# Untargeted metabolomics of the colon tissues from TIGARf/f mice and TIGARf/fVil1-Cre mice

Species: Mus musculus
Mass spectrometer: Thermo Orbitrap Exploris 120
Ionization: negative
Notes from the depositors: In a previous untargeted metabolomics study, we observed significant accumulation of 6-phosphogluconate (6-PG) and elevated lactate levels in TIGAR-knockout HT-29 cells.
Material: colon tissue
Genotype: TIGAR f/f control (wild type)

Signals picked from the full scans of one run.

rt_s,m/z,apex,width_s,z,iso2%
249,171.0275,8.8e5,7,-,-
249,744.0652,8.8e5,3,-,-
249,405.0960,5.1e5,2,-,-
249,622.0809,4.8e5,2,-,-
249,896.0213,4.7e5,1,-,-
249,85.0043,4.3e5,7,-,-
249,335.0339,3.7e5,2,-,-
249,127.0012,1.4e6,2,-,-
249,662.0619,1.2e6,3,-,-
249,280.9786,1.1e6,2,-,-
249,455.0132,1.1e6,6,-,-
249,362.9812,7.1e5,4,-,-
249,252.0465,6.3e5,2,-,-
249,786.0860,5.7e5,2,-,-
249,444.9844,5.4e5,5,-,-
250,1044.0531,1.9e6,3,-,-
250,961.5485,1.2e6,4,-,-
250,882.0529,6.3e5,4,-,-
250,690.9940,5.9e5,2,-,-
250,127.9965,4.4e5,2,-,-
250,390.0001,4.1e5,4,-,-
250,158.2599,3.3e5,3,-,-
250,305.0346,1.6e6,6,-,-
250,701.0226,1.4e6,5,-,-
250,70.4491,1.1e6,7,-,-
250,608.9907,8.3e5,2,-,-
250,979.0240,5.1e5,2,-,-
250,944.0363,4.9e5,2,-,-
250,143.0212,3.2e6,9,-,-
250,201.0709,3.2e6,5,-,-
250,127.0013,1.4e6,7,-,-
250,217.0330,1.1e6,4,-,-
250,390.0332,6.8e5,4,-,-
250,96.7570,5.4e5,4,-,-
250,76.2560,4.8e5,4,-,-
250,116.9725,1.2e6,5,-,-
250,619.0194,1.1e6,7,-,-
250,554.0402,9.3e5,5,-,-
250,203.0741,6.9e5,6,-,-
250,1014.5310,4.8e5,2,-,-
250,137.7590,4.0e5,6,-,-
251,88.5607,2.1e6,5,-,-
251,291.0074,1.8e6,3,-,-
251,920.0459,1.4e6,2,-,-
251,574.9936,1.3e6,1,-,-
251,97.6723,1.0e6,5,-,-
251,973.0277,9.2e5,4,-,-
251,106.7838,6.7e5,5,-,-
251,606.9129,5.1e5,2,-,-
251,472.0035,3.9e5,3,-,-
251,79.5607,1.0e6,5,-,-
251,740.0031,8.3e5,3,-,-
251,526.9875,6.5e5,6,-,-
251,895.0177,1.8e6,6,-,-
251,963.0528,1.5e6,5,-,-
251,537.0167,1.2e6,6,-,-
251,891.0249,6.1e5,4,-,-
251,783.0261,5.5e5,4,-,-
251,88.6722,4.7e5,5,-,-
252,903.0054,2.2e6,10,-,-
252,985.0081,2.0e6,10,1,-
252,373.0100,1.5e6,5,-,-
252,973.5285,1.1e6,2,-,-
252,932.0267,7.0e5,6,-,-
252,920.5471,5.8e5,3,-,-
252,850.0229,5.1e5,4,-,-
252,606.9312,4.7e5,2,-,-
252,821.0027,2.3e6,11,-,-
252,1014.0292,8.7e5,7,-,-
252,143.0230,3.3e5,2,-,-
252,1002.5501,1.3e6,4,-,-
252,977.0204,8.1e5,7,-,-
252,979.0145,4.4e5,3,-,-
252,99.0061,4.3e5,3,-,-
252,1045.0551,3.8e5,2,-,-
252,117.2581,3.7e5,6,-,-
253,1043.5517,1.1e6,5,-,-
253,124.0016,8.1e5,7,-,-
253,469.0112,6.4e5,2,-,-
253,273.0221,5.6e5,4,-,-
253,438.0200,9.0e5,4,-,-
253,202.0744,7.0e5,2,-,-
253,209.0043,5.3e5,8,-,-
253,659.0681,4.3e5,2,-,-
253,96.7570,3.9e5,4,-,-
253,606.9188,5.8e5,5,-,-
253,84.8935,5.2e5,3,-,-
253,242.0340,3.8e5,2,-,-
254,928.0428,3.0e6,4,1,-
254,847.0430,1.2e6,4,1,-
254,904.0089,6.7e5,9,-,-
254,656.9964,2.3e6,10,1,-
254,1010.0455,1.5e6,4,1,-
254,813.0356,1.4e6,3,-,-
254,895.0399,7.5e5,2,-,-
254,75.7819,6.1e5,2,-,-
254,109.0113,3.6e5,2,-,-
254,485.0232,2.5e6,3,-,-
254,649.0293,2.4e6,2,1,-
254,567.0263,2.4e6,2,1,-
254,698.0079,7.2e5,4,-,-
254,321.0173,7.0e5,3,-,-
254,780.0097,6.1e5,4,-,-
254,191.0150,4.7e5,3,-,-
255,822.0059,5.7e5,5,-,-
255,546.2528,5.0e5,4,-,-
255,192.9900,4.9e5,4,-,-
255,930.0454,3.9e5,3,-,-
255,1034.0061,3.5e5,4,-,-
255,79.4492,2.7e6,3,-,-
255,145.9655,2.5e6,3,-,-
255,403.0198,2.0e6,2,-,-
255,731.0326,1.9e6,3,1,-
255,249.0527,1.4e6,5,-,-
255,75.7820,5.4e5,1,-,-
255,130.0874,3.5e5,25,-,-
255,616.0049,8.5e5,4,-,-
255,438.0289,6.3e5,4,-,-
255,534.0018,6.0e5,3,-,-
255,787.9978,5.5e5,5,-,-
255,870.0008,4.8e5,3,-,-
255,591.0248,4.7e5,5,-,-
255,606.9112,4.1e5,3,-,-
255,141.0204,1.6e6,4,-,-
255,684.0392,5.7e5,3,-,-
255,944.0092,4.8e5,3,-,-
256,174.0408,5.3e5,4,-,-
256,444.9844,3.8e5,4,-,-
256,973.0278,5.8e5,3,-,-
256,290.0882,4.6e5,4,-,-
256,242.0963,3.4e5,4,-,-
256,932.0260,3.3e5,2,-,-
256,163.0248,3.2e5,3,-,-
257,738.9995,2.5e6,10,1,-
257,345.0149,6.4e5,9,-,-
257,225.9945,5.8e5,7,-,-
257,1026.0105,3.8e5,3,-,-
257,241.0929,2.7e6,4,-,-
257,410.9869,8.4e5,5,-,-
257,307.9976,6.4e5,3,-,-
257,387.0124,5.5e5,2,-,-
257,862.0073,4.4e5,7,-,-
257,636.0096,3.1e5,5,-,-
257,99.0064,5.8e5,2,-,-
257,427.0183,5.4e5,8,-,-
257,554.0068,4.3e5,7,-,-
257,127.0013,7.5e5,4,-,-
257,509.0215,7.2e5,11,-,-
258,492.9901,6.2e5,5,-,-
258,387.0444,3.8e5,2,-,-
258,263.0125,3.1e5,5,-,-
258,168.9894,1.1e6,13,-,-
258,390.0001,4.8e5,5,-,-
258,305.0353,4.6e5,4,-,-
258,918.9794,4.3e5,5,-,-
258,341.1083,1.2e6,4,-,-
258,242.0799,3.7e5,4,-,-
258,910.9928,3.2e5,2,-,-
259,112.0517,2.4e6,2,-,-
259,365.1348,9.3e5,4,1,-
259,305.0132,3.6e5,3,-,-
259,143.9914,1.5e6,5,-,-
260,472.0034,3.3e5,8,-,-
260,754.9734,5.0e5,7,1,-
260,836.9766,4.5e5,7,1,-
260,672.9705,4.4e5,7,-,-
260,118.0511,3.0e6,2,-,-
260,112.0517,2.5e6,5,-,-
260,189.0881,3.3e5,4,-,-
261,89.0244,2.1e6,3,-,-
261,143.9914,1.4e6,3,-,-
261,74.0247,9.1e5,1,-,-
261,179.0561,2.7e6,2,-,-
261,285.1068,4.7e5,4,-,-
261,246.0417,3.4e5,7,-,-
262,143.9914,1.3e6,1,-,-
262,146.9659,7.9e5,2,-,-
262,164.0387,5.7e5,4,-,-
262,233.1143,4.1e5,3,1,-
262,198.0496,3.3e5,4,-,-
262,124.0074,1.8e6,5,-,-
262,85.0043,4.8e5,6,-,-
262,157.0618,4.6e5,2,-,-
262,244.0802,4.0e5,4,1,-
262,175.0724,4.9e5,4,-,-
262,203.1037,1.5e6,4,1,-
263,83.0251,1.1e6,7,1,-
263,146.9660,1.0e6,1,-,-
263,174.0408,6.4e5,2,-,-
263,115.0037,4.8e5,1,-,-
263,119.9761,8.3e5,1,-,-
263,71.0138,4.1e5,2,-,-
263,165.0404,1.4e6,2,-,-
263,247.0547,4.4e5,4,-,-
263,114.0561,4.0e5,11,-,-
263,119.0170,1.1e6,3,-,-
264,124.0074,1.8e6,3,1,5
264,203.0286,1.1e6,6,-,-
264,221.0307,9.4e5,4,1,-
264,174.0408,9.2e5,1,1,-
264,75.0088,7.7e5,3,-,-
264,220.0075,3.7e5,5,-,-
264,239.1150,3.2e5,4,-,-
264,162.0772,1.6e6,4,-,-
264,143.9914,4.9e5,1,-,-
264,113.0244,3.3e5,2,-,-
264,101.0244,9.6e5,2,-,-
264,146.9660,9.0e5,3,-,-
264,147.0299,7.3e5,2,-,-
264,156.0278,5.4e5,1,-,-
265,217.0030,7.3e5,10,1,7
265,259.0911,5.0e5,2,-,-
265,228.0643,3.6e5,4,-,-
265,89.0244,3.1e6,2,-,-
265,165.0404,2.2e6,2,-,-
265,85.0295,7.5e5,2,-,-
265,161.0455,5.4e5,6,-,-
265,149.0455,4.7e5,3,-,-
265,215.0649,3.5e5,2,-,-
265,239.0772,1.0e6,3,1,-
265,99.0088,7.4e5,2,-,-
265,173.0091,7.3e5,1,-,-
265,376.1179,6.7e5,4,1,-
265,159.0024,3.3e5,2,-,-
265,320.0340,4.0e5,3,-,-
265,280.0286,3.2e5,3,-,-
266,129.0194,2.2e6,4,-,-
266,145.0619,1.8e6,1,-,-
266,102.0197,6.9e5,3,-,-
266,134.0472,3.3e5,13,-,-
266,142.9986,2.3e6,2,-,-
266,156.0279,1.8e6,4,-,-
266,190.0357,1.1e6,3,-,-
266,177.0405,7.6e5,5,-,-
266,238.0309,3.2e5,3,-,-
266,116.0070,1.9e6,1,-,-
266,103.0037,1.1e6,4,-,-
266,174.0171,7.9e5,4,-,-
266,145.0143,4.6e5,5,-,-
266,361.0123,3.6e5,3,-,-
267,175.0191,2.6e6,3,-,-
267,147.0299,1.2e6,7,-,-
267,234.9916,1.1e6,4,-,-
267,186.0408,3.8e5,3,-,-
267,129.0194,2.5e6,2,1,-
267,99.0088,1.7e6,2,-,-
267,112.9881,6.8e5,3,-,-
267,260.0024,6.7e5,3,-,-
267,116.9286,3.4e5,2,-,-
267,135.0299,3.2e6,4,-,-
267,127.0513,2.6e6,1,-,-
267,112.0517,2.4e6,6,-,-
267,187.0976,8.0e5,3,-,-
267,111.0088,7.8e5,3,-,-
267,171.0387,7.0e5,4,-,-
267,219.0318,5.1e5,4,-,-
267,236.0048,3.5e5,4,-,-
267,254.0154,3.4e5,5,-,-
268,230.0394,7.5e5,2,-,-
268,257.0778,5.0e5,2,-,-
268,226.9964,4.8e5,3,-,-
268,253.0021,4.0e5,4,-,-
268,72.9931,1.9e6,4,-,-
268,191.0197,1.7e6,3,-,-
268,103.0037,1.7e6,3,-,-
268,127.0037,1.6e6,5,-,-
268,85.0295,3.0e6,3,1,-
268,165.0404,2.8e6,4,-,-
268,667.2205,3.5e5,7,-,-
268,123.9021,3.4e5,6,-,-
269,242.0758,1.4e6,3,-,-
269,83.0138,9.8e5,5,-,-
269,274.9501,3.8e5,3,-,-
269,281.2486,3.8e5,4,-,-
269,422.1776,3.5e5,3,-,-
269,203.0866,3.0e6,4,-,-
269,157.0142,5.6e5,3,-,-
269,620.8113,3.3e5,7,-,-
269,201.0710,1.3e6,5,1,-
269,131.0350,7.6e5,5,-,-
269,261.0074,4.3e5,5,-,-
269,358.0458,8.1e5,2,1,67
269,201.0212,5.2e5,6,-,-
269,211.0013,4.7e5,3,-,-
269,152.9959,4.0e5,5,-,-
270,359.0421,3.0e6,2,1,-
270,373.0383,2.3e6,3,1,-
270,168.9893,1.2e6,12,-,-
270,620.3099,5.5e5,4,-,-
270,541.0897,4.9e5,3,-,-
270,389.0123,3.7e5,2,-,-
270,113.0245,2.7e6,2,-,-
270,343.0753,2.0e6,4,-,-
270,395.0203,3.8e5,2,-,-
270,128.0353,3.0e6,3,-,-
271,665.1889,3.6e5,2,-,-
271,230.0394,2.7e6,1,-,-
271,116.0071,2.3e6,1,-,-
271,481.1638,1.4e6,2,1,-
271,319.0783,3.2e5,2,-,-
271,228.0683,3.1e5,2,-,-
271,112.0517,2.2e6,1,-,-
271,101.0244,2.0e6,3,-,-
271,329.0870,9.7e5,3,-,-
271,395.1155,5.2e5,3,-,-
271,649.2153,4.6e5,2,-,-
271,84.0455,3.6e5,5,-,-
272,109.0408,2.3e6,4,-,-
272,99.0088,1.2e6,2,-,-
272,168.0778,8.0e5,3,-,-
272,257.0780,6.0e5,2,1,-
272,101.0721,5.4e5,4,-,-
272,563.1672,3.8e5,2,-,-
272,89.0244,2.4e6,2,-,-
272,73.0295,2.4e6,5,-,-
272,227.0649,2.2e6,5,-,-
272,117.0193,8.3e5,2,-,-
272,487.1779,5.3e5,3,1,-
272,200.0564,4.4e5,2,-,-
272,247.1300,3.5e5,5,-,-
272,146.0652,2.8e6,1,1,-
273,117.0194,9.5e5,3,1,-
273,167.0438,7.8e5,4,1,-
273,388.1092,5.5e5,3,1,-
273,200.0564,4.8e5,3,1,-
273,305.0232,3.3e5,2,-,-
273,147.0299,1.2e6,2,-,-
273,168.9893,1.2e6,6,-,-
273,118.0510,1.1e6,3,-,-
273,333.0916,5.8e5,3,-,-
273,171.0063,5.0e5,1,-,-
273,73.0295,2.5e6,2,1,-
273,112.0517,2.1e6,3,-,-
274,74.0247,3.1e6,1,-,-
274,152.9958,8.5e5,1,-,-
274,223.0200,4.2e5,3,-,-
274,135.0299,2.8e6,4,-,-
274,402.1643,2.0e6,4,1,5
274,286.1021,5.7e5,2,-,-
275,89.0244,3.2e6,2,1,-
275,737.2256,5.2e5,4,-,-
275,201.0881,3.9e5,4,-,-
275,75.0088,2.3e6,2,-,-
275,191.0197,2.0e6,4,-,-
275,113.0357,1.9e6,1,-,-
275,118.0510,1.9e6,2,1,-
275,168.0778,1.4e6,4,1,-
275,171.0064,1.1e6,2,-,-
275,444.1719,5.1e5,2,-,-
275,105.0193,3.7e5,4,-,-
275,135.0299,3.3e6,2,1,2
275,321.0828,1.6e6,5,-,-
275,71.0138,1.2e6,5,-,-
275,163.0248,7.7e5,9,-,-
275,175.0724,3.4e5,6,-,-
275,147.0299,2.8e6,2,-,-
275,114.0197,1.7e6,1,-,-
275,457.1672,6.3e5,2,1,-
275,161.0455,4.7e5,5,-,-
275,142.0203,4.7e5,5,-,-
276,75.0088,2.4e6,4,-,-
276,305.1355,2.2e6,6,1,-
276,101.0244,1.8e6,3,-,-
276,277.1405,1.4e6,3,1,-
276,299.0972,1.4e6,2,1,-
276,348.0865,8.9e5,4,-,-
276,331.1277,3.4e5,5,-,-
276,398.1193,2.3e6,5,1,-
276,87.0088,2.2e6,2,-,-
276,430.1563,5.2e5,2,-,-
276,272.0445,5.0e5,4,-,-
276,785.1529,3.6e5,6,-,-
276,655.2226,1.6e6,5,1,-
276,245.1143,7.9e5,7,1,-
276,173.0932,6.3e5,5,-,-
276,346.1266,3.2e5,3,-,-
276,135.0299,2.7e6,3,-,-
276,574.2230,2.3e6,3,1,-
276,112.0517,2.1e6,7,1,-
276,272.0864,2.0e6,4,1,-
276,168.0431,1.9e6,5,-,-
276,152.9959,1.7e6,5,-,-
276,428.1088,1.4e6,3,1,-
276,200.0564,7.5e5,2,-,-
276,671.1966,7.0e5,3,1,-
276,307.0672,6.8e5,5,-,-
276,770.3012,5.8e5,3,1,-
276,213.0492,4.4e5,5,-,-
276,197.0220,4.1e5,3,-,-
276,292.0722,3.4e5,4,-,-
277,912.3251,1.1e6,4,1,-
277,95.0251,1.0e6,4,-,-
277,243.0769,9.6e5,4,-,-
277,245.0755,7.3e5,3,-,-
277,156.9908,4.8e5,6,-,-
277,302.1011,4.3e5,4,-,-
277,134.0472,3.3e5,2,-,-
277,114.0197,3.1e6,3,-,-
277,299.1015,2.1e6,4,1,-
277,101.0244,2.0e6,3,-,-
